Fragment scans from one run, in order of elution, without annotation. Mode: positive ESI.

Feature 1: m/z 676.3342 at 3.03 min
- >20%: 106.049, 129.102, 140.070, 141.066, 183.148, 185.091, 187.070, 195.078, 203.101, 216.133, 217.079, 230.113, 231.096, 240.133, 313.186, 368.195, 416.193, 442.223, 464.719, 507.264, 601.292, 656.354

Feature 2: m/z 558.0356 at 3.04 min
- >20%: 119.077, 129.102, 140.071, 183.148, 185.093, 198.120, 203.102, 216.138, 225.128, 230.116, 231.097, 240.134, 258.109, 258.144, 292.133, 313.182, 326.167, 327.167, 350.179, 387.185, 442.228, 533.255

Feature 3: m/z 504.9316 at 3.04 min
- >20%: 129.101, 130.088, 147.113, 175.120, 183.148, 187.142, 193.140, 207.082, 212.100, 212.136, 215.135, 216.134, 220.142, 221.126, 240.095, 258.144, 263.139, 266.149, 291.134, 327.177, 353.174, 394.655

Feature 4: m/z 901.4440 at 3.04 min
- >20%: 129.101, 203.103, 230.116, 231.098, 240.132, 313.185, 325.184, 359.151, 830.906, 831.395, 896.134, 901.445
- 5-20%: 101.069, 168.072, 258.113, 332.142, 363.145, 442.216, 498.259, 543.267, 683.361, 792.391

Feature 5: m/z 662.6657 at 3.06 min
- >20%: 106.047, 125.068, 129.101, 183.148, 184.107, 187.071, 195.075, 212.102, 216.132, 217.083, 220.144, 221.131, 240.133, 258.108, 266.149, 308.160, 313.185, 325.186, 386.203, 442.233, 543.274, 601.282

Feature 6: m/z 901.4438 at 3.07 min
- >20%: 129.102, 203.101, 231.096, 313.186, 332.137, 830.917, 831.380, 901.437
- 5-20%: 187.074, 240.134, 258.108, 314.144, 331.161, 464.723, 491.209, 507.266, 589.246, 619.300, 743.349, 824.395, 866.425, 895.080

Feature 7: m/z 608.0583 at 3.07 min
- >20%: 129.103, 155.080, 159.079, 168.066, 183.148, 185.090, 201.087, 203.103, 204.099, 216.139, 230.112, 231.096, 240.094, 240.129, 313.182, 323.149, 324.114, 346.203, 369.189, 409.178, 438.193, 456.213

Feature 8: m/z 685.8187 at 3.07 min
- >20%: 129.102, 159.074, 168.060, 185.089, 203.100, 204.105, 230.112, 231.097, 258.106, 270.115, 398.192, 407.706, 452.179, 453.279, 456.215, 460.184, 465.222, 507.261, 517.200, 589.251, 602.301, 622.028

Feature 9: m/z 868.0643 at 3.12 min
- >20%: 129.103, 143.078, 185.090, 213.086, 214.092, 216.104, 244.097, 259.090, 283.174, 298.176, 299.165, 326.172, 454.225, 460.193, 568.275, 726.338, 829.384, 843.428, 844.409, 845.420, 866.449, 868.063

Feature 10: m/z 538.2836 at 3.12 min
- >20%: 129.104, 159.111, 175.118, 187.106, 201.086, 272.124
- 5-20%: 136.060, 147.114, 155.083, 183.075, 185.125, 212.101, 218.142, 231.154, 243.138, 305.179, 319.068, 379.089, 434.867, 455.217, 482.360, 494.172

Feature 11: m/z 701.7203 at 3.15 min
- >20%: 102.057, 129.102, 169.096, 185.090, 195.076, 213.086, 216.093, 240.131, 241.082, 241.138, 259.094, 283.179, 307.664, 314.132, 323.173, 342.128, 360.141, 365.216, 413.166, 471.333, 491.742, 644.009

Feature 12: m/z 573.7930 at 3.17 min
- >20%: 129.101, 130.087, 146.062, 174.057, 226.117, 244.091, 244.129, 257.160, 258.143, 275.173, 357.178, 514.193, 531.220, 573.791
- 5-20%: 101.111, 104.054, 184.096, 323.131, 458.240, 513.226, 532.205, 555.281

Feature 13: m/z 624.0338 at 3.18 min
- >20%: 622.029
- 5-20%: 540.005
- <5%: 289.941, 331.954, 351.960, 353.956, 393.971, 413.976, 415.973, 455.985, 475.992, 477.988, 541.006, 558.015, 624.030

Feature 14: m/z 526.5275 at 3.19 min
- >20%: 102.054, 110.070, 129.102, 187.144, 188.102, 197.130, 198.085, 199.104, 210.093, 215.136, 216.097, 225.120, 240.132, 283.174, 284.160, 304.173
- 5-20%: 143.082, 212.135, 258.105, 265.156, 267.133, 268.173

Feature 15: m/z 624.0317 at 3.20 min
- >20%: 622.029
- 5-20%: 477.989, 540.004
- <5%: 269.938, 289.946, 331.951, 351.959, 393.968, 413.977, 415.971, 455.985, 457.983, 475.993, 478.989, 541.006, 558.017, 624.032

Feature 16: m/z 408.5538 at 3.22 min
- >20%: 129.102, 136.075, 147.114, 174.095, 192.101, 215.099, 237.122, 344.136
- 5-20%: 120.079, 137.080, 193.096, 195.111, 201.125, 217.079, 231.109, 234.083, 235.144, 240.133, 245.082, 260.193, 343.195, 357.211

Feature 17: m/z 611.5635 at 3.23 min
- >20%: 129.102, 136.074, 203.104, 214.124, 230.112, 231.097, 237.122, 240.135, 265.115
- 5-20%: 110.070, 167.081, 168.064, 207.106, 215.102, 263.152, 313.178, 326.148, 360.226, 416.188, 585.251, 589.231, 602.280

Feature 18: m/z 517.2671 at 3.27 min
- >20%: 110.070, 120.079, 121.085, 129.101, 130.048, 147.077, 191.116, 267.109
- 5-20%: 102.053, 157.102, 158.093, 172.074, 173.127, 175.115, 186.122, 199.105, 201.124, 209.137, 219.113, 248.108, 249.096, 254.122

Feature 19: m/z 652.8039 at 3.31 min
- >20%: 129.102, 130.104, 195.111, 199.135, 213.085, 226.117, 244.130, 276.153, 344.126, 415.165, 484.195, 498.184, 524.254, 530.766, 652.801
- 5-20%: 130.084, 147.110, 155.080, 173.133, 187.109, 332.130, 373.180

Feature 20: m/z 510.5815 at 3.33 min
- >20%: 110.069, 129.065, 136.076, 137.076, 158.094, 167.094, 175.120, 195.086, 215.141, 224.109, 252.109, 258.108, 266.124, 269.122, 287.132, 304.163, 309.134, 352.176, 380.164, 417.244, 488.285, 489.289

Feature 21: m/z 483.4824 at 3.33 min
- >20%: 110.070, 120.081, 143.117, 158.092, 159.076, 164.116, 166.085, 169.132, 171.114, 172.069, 175.118, 181.101, 183.151, 191.117, 197.129, 237.135, 267.114, 269.127, 304.158, 326.149, 354.140, 403.227

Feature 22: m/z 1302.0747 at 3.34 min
- >20%: 213.085, 326.177, 528.192, 727.283, 844.362, 845.370, 972.444, 1302.076
- 5-20%: 188.106, 244.093, 299.169, 343.190, 355.122, 568.286, 656.255, 710.268, 817.278, 896.391, 896.679, 973.443, 1235.549, 1293.076

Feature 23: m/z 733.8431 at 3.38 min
- >20%: 227.066, 245.076, 288.117, 316.112, 387.149
- 5-20%: 147.113, 159.074, 187.070, 217.081, 228.070, 246.081, 248.159, 258.109, 286.103, 317.114, 349.209, 369.140, 388.153, 462.294, 486.219, 520.188, 678.370

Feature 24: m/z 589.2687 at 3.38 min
- >20%: 157.133, 185.128
- 5-20%: 129.101, 143.113, 155.076, 157.095, 167.080, 185.163, 201.120, 213.158, 240.140, 241.095, 255.146, 272.124, 272.172, 306.085, 349.149, 364.168, 396.106, 488.700, 504.177, 514.176

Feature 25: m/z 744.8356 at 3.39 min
- >20%: 248.159, 316.115, 744.836
- 5-20%: 129.102, 130.085, 147.112, 157.099, 187.069, 213.122, 227.064, 230.146, 245.080, 246.076, 275.060, 288.114, 317.115, 349.208, 371.187, 387.148, 624.242, 736.327, 743.278

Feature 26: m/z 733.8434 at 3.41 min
- >20%: 227.066, 245.077, 288.117, 316.114, 387.153
- 5-20%: 129.102, 130.083, 147.111, 187.073, 189.085, 199.072, 217.081, 228.069, 258.103, 298.102, 304.115, 317.115, 349.208, 389.148, 462.288, 644.019, 731.353

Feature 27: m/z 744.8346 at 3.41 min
- >20%: 227.067, 245.074, 316.113, 744.834
- 5-20%: 129.100, 147.110, 248.160, 288.123, 298.108, 317.120, 349.208, 387.153, 545.612, 591.301, 592.285, 622.017, 623.232, 678.354, 731.376, 735.819, 740.334, 742.310

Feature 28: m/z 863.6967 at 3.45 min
- >20%: 118.083, 185.090, 189.120, 203.096, 213.088, 216.098, 231.102, 241.087, 258.104, 284.124, 326.172, 369.139, 409.121, 413.162, 521.712, 528.196, 656.260, 657.252, 671.274, 727.275, 844.360, 845.375

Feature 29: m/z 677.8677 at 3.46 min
- >20%: 101.070, 130.087, 141.064, 157.132, 185.128, 186.087, 199.110, 229.110, 242.186, 243.105, 260.197, 279.089, 299.169, 300.130, 314.150, 359.264, 422.205, 467.213, 484.255, 513.234, 568.276, 673.386

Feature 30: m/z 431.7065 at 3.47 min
- >20%: 103.053, 120.079, 129.104, 136.073, 146.056, 147.110, 175.118, 185.094, 198.055, 199.111, 200.142, 208.107, 209.094, 223.161, 227.105, 231.118, 240.134, 246.088, 260.142, 287.180, 409.210, 417.214

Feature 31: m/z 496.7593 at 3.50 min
- >20%: 112.085, 120.079, 129.100, 130.066, 136.072, 167.083, 175.118, 183.115, 202.078, 212.107, 230.075, 230.118, 235.104, 247.069, 257.157, 263.102, 275.067, 326.132, 343.154, 345.230, 377.169, 432.258

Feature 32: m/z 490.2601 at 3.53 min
- >20%: 102.052, 110.069, 112.083, 113.071, 116.066, 147.110, 157.099, 167.083, 169.132, 175.118, 181.054, 183.112, 185.090, 187.075, 210.077, 212.101, 213.091, 245.079, 255.143, 325.188, 330.178, 401.231

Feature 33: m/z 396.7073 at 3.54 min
- >20%: 104.052, 120.082, 129.101, 130.088, 131.001, 131.089, 141.102, 143.117, 147.113, 158.095, 169.096, 171.113, 175.117, 186.124, 214.121, 226.152, 228.134, 267.141, 278.153, 285.157, 310.174, 384.217

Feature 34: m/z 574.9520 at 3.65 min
- >20%: 101.067, 104.049, 120.079, 129.066, 129.099, 136.073, 175.117, 189.072, 219.148, 226.117, 227.104, 258.107, 260.106, 271.177, 288.203, 296.127, 309.155, 389.141, 415.697, 488.285, 545.302, 546.306

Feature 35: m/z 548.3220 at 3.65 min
- >20%: 102.054, 112.042, 129.065, 129.101, 136.075, 147.115, 155.080, 175.119, 199.181, 200.181, 211.142, 213.083, 216.102, 226.119, 227.170, 231.100, 240.097, 244.130, 244.165, 302.134, 341.177, 358.208

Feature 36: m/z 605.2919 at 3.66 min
- >20%: 110.068, 129.103, 147.113, 157.132, 185.126, 185.165, 187.144, 215.139
- 5-20%: 120.078, 143.077, 173.088, 202.093, 244.164, 250.119, 284.195, 286.121, 286.146, 292.082, 301.186, 449.247, 526.206, 582.232

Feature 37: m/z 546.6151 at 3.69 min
- >20%: 110.071, 127.084, 129.101, 147.114, 173.091, 183.148, 187.107, 198.087, 199.178, 203.101, 211.143, 213.086, 226.121, 231.102, 244.165, 245.170, 267.107, 325.183, 341.220
- 5-20%: 120.078, 204.136, 227.172

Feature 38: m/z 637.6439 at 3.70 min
- >20%: 129.102, 213.087, 226.118, 244.128, 637.642
- 5-20%: 147.111, 185.091, 209.091, 227.065, 234.144, 240.133, 247.074, 258.153, 344.126, 362.239, 373.176, 415.165, 477.262, 544.205, 585.248, 624.336, 631.309

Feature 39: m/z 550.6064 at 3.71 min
- >20%: 120.080, 129.101, 136.072, 173.093, 175.118, 183.147, 187.108, 199.181, 201.085, 201.122, 211.144, 226.117, 227.176, 240.096, 244.165, 297.148, 329.147, 341.182, 358.207, 401.163
- 5-20%: 231.100, 265.117

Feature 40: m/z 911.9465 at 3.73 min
- >20%: 316.113, 387.150, 388.150, 911.947
- 5-20%: 147.110, 187.072, 227.067, 245.076, 260.197, 288.118, 289.124, 317.117, 369.136, 375.224, 486.219, 487.223, 503.320, 604.366, 705.410, 719.868, 818.496
- <5%: 130.082

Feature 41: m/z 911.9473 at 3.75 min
- >20%: 227.067, 245.076, 260.196, 288.119, 316.114, 317.116, 387.150, 486.214, 911.948
- 5-20%: 129.102, 147.112, 258.108, 261.187, 298.106, 375.227, 388.151, 389.158, 503.325, 604.364, 669.340, 702.293, 705.413

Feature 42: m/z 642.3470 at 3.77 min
- >20%: 110.074, 129.101, 138.065, 144.072, 145.097, 147.112, 159.110, 201.127, 209.086, 215.131, 240.129, 256.126, 256.162, 330.159, 334.141, 364.228, 369.164, 433.227, 455.231, 536.291, 602.017, 642.348

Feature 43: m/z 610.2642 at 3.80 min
- >20%: 110.072, 120.078, 130.067, 146.064, 157.061, 175.116, 187.106, 201.130, 215.145, 216.093, 263.105, 289.087, 305.159, 316.120, 322.184, 323.184, 324.183, 513.204, 610.260
- 5-20%: 227.064, 247.141, 258.114

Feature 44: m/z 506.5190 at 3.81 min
- >20%: 110.070, 129.099, 136.074, 169.094, 171.112, 175.117, 212.102
- 5-20%: 120.078, 141.068, 147.112, 167.082, 187.142, 193.096, 201.122, 215.109, 215.140, 226.115, 294.178, 325.129, 368.152, 402.208, 443.193

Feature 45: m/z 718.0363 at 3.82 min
- >20%: 101.069, 129.102, 141.102, 169.098, 213.087, 226.118, 244.128, 396.223, 718.034
- 5-20%: 115.084, 175.119, 260.195, 279.142, 297.156, 312.194, 325.185, 368.227, 446.229, 483.252, 603.429, 627.351, 684.872

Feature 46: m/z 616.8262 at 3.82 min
- >20%: 129.102, 169.097, 175.074, 175.116, 197.094, 199.070, 215.099, 215.135, 217.080, 245.078, 262.155, 284.124, 312.117, 330.126, 340.185, 346.123, 375.237, 459.168, 503.330, 509.773, 590.363, 616.827

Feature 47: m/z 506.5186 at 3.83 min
- >20%: 110.071, 127.085, 129.102, 136.073, 141.102, 147.111, 159.094, 166.061, 167.083, 175.122, 185.056, 185.129, 187.141, 201.124, 212.101, 289.158, 294.177, 301.184, 408.225, 421.181, 437.257, 449.242

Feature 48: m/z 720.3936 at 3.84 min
- >20%: 101.069, 129.101, 141.100, 169.095, 175.118, 226.118, 244.127, 297.156, 325.184, 344.124, 396.220, 720.394
- 5-20%: 213.085, 228.139, 240.134, 260.195, 368.226, 394.207, 397.224, 399.177, 718.039, 718.370

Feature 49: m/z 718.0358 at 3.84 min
- >20%: 101.069, 129.102, 141.103, 159.109, 169.096, 175.119, 181.099, 213.088, 226.118, 227.119, 240.129, 244.129, 297.155, 317.191, 325.187, 344.129, 368.226, 396.223, 446.240, 483.246, 718.036
- 5-20%: 447.147

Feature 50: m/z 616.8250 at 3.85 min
- >20%: 102.055, 129.100, 136.074, 155.084, 169.097, 171.077, 171.108, 197.091, 202.129, 215.103, 216.133, 217.080, 227.100, 245.077, 277.157, 312.118, 330.131, 346.124, 495.323, 590.348, 591.365, 616.822

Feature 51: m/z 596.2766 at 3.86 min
- >20%: 129.100, 136.076, 137.080, 158.092, 175.117, 183.147, 195.112, 201.122, 235.112, 251.102, 265.118, 282.163, 325.187, 331.195, 345.223, 379.220, 379.716, 385.157, 402.156, 474.263, 563.340, 573.334

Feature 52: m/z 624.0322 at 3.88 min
- >20%: 622.029
- 5-20%: 540.006
- <5%: 289.943, 331.951, 351.960, 393.971, 413.975, 415.970, 455.989, 475.993, 477.987, 541.012, 558.015, 624.033

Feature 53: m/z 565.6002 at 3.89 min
- >20%: 129.102, 213.084, 215.138, 226.118, 240.134, 244.129, 258.144, 262.137, 409.207, 537.303
- 5-20%: 104.052, 130.105, 147.110, 185.090, 197.130, 198.123, 219.078, 344.127, 410.209, 415.160, 445.737, 544.211

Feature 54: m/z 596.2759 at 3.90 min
- >20%: 126.052, 129.103, 136.075, 158.093, 169.093, 175.117, 195.111, 200.140, 201.122, 282.137, 282.172, 323.144, 331.178, 379.220, 379.719, 474.260, 483.235, 573.329
- 5-20%: 227.094, 325.187, 330.695, 492.282

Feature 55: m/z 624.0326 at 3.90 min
- >20%: 622.029
- 5-20%: 540.004
- <5%: 331.952, 393.970, 413.977, 415.972, 455.988, 457.982, 475.993, 477.989, 541.005, 558.013, 624.033

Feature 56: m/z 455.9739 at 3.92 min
- >20%: 110.070, 120.079, 130.084, 136.075, 137.076, 147.113, 162.099, 166.060, 192.101, 207.122, 235.118, 237.122, 257.138, 283.143, 400.161
- 5-20%: 129.103, 138.066, 193.098, 195.085, 217.130, 225.096, 382.156

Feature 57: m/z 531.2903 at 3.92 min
- >20%: 104.053, 110.070, 120.080, 129.100, 143.119, 147.110, 171.109, 173.092, 175.118, 201.085, 207.122, 215.137, 217.136, 233.164, 235.119, 245.095, 352.703, 381.211, 409.251, 447.263, 489.276, 531.287

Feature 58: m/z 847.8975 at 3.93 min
- >20%: 129.101, 244.127, 847.900
- 5-20%: 130.101, 209.091, 226.118, 262.142, 263.138, 313.152, 344.127, 373.167, 409.207, 415.167, 470.205, 545.211, 585.251, 657.309, 666.357, 774.852, 783.857, 838.894, 839.403

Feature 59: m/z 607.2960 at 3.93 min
- >20%: 110.070, 129.100, 136.075, 147.112, 155.083, 166.060, 173.123, 200.107, 207.122, 235.115, 237.122, 238.131, 257.140, 265.116, 266.117, 322.172, 329.132, 411.181, 533.730, 582.252, 589.332, 602.334

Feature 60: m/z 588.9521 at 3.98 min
- >20%: 110.068, 120.077, 129.102, 187.143, 215.136, 218.148, 226.118, 244.129
- 5-20%: 130.091, 185.126, 187.069, 197.127, 207.111, 217.096, 346.244, 350.133, 401.147, 403.154, 530.184, 569.261, 570.258, 587.259

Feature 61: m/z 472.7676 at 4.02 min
- >20%: 110.071, 120.079, 129.101, 136.075, 156.111, 167.092, 169.131, 175.118, 195.084, 215.114, 242.148, 245.126, 248.136, 342.219, 411.234, 428.264
- 5-20%: 171.112, 187.100, 197.127, 249.159, 276.135, 331.203

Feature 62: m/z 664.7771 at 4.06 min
- >20%: 129.101, 622.027
- 5-20%: 158.097, 159.091, 175.118, 187.145, 201.122, 274.111, 285.113, 304.123, 311.161, 371.236, 385.836, 388.150, 410.149, 428.153, 487.217, 493.261, 598.253, 599.299, 615.281, 623.028

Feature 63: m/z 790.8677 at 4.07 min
- >20%: 110.074, 129.105, 143.117, 171.112, 175.115, 187.106, 232.138, 286.144, 300.154, 357.183, 452.192, 487.226, 626.296, 788.383
- 5-20%: 136.074, 172.109, 215.138, 244.125, 461.260, 473.772, 589.312, 787.413

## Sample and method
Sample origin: Mus musculus
Instrument: maXis
Preparation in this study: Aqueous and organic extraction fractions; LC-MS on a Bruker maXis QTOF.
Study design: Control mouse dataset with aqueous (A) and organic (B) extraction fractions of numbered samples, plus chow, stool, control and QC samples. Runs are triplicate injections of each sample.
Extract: aqueous
Dataset: Mouse dataset
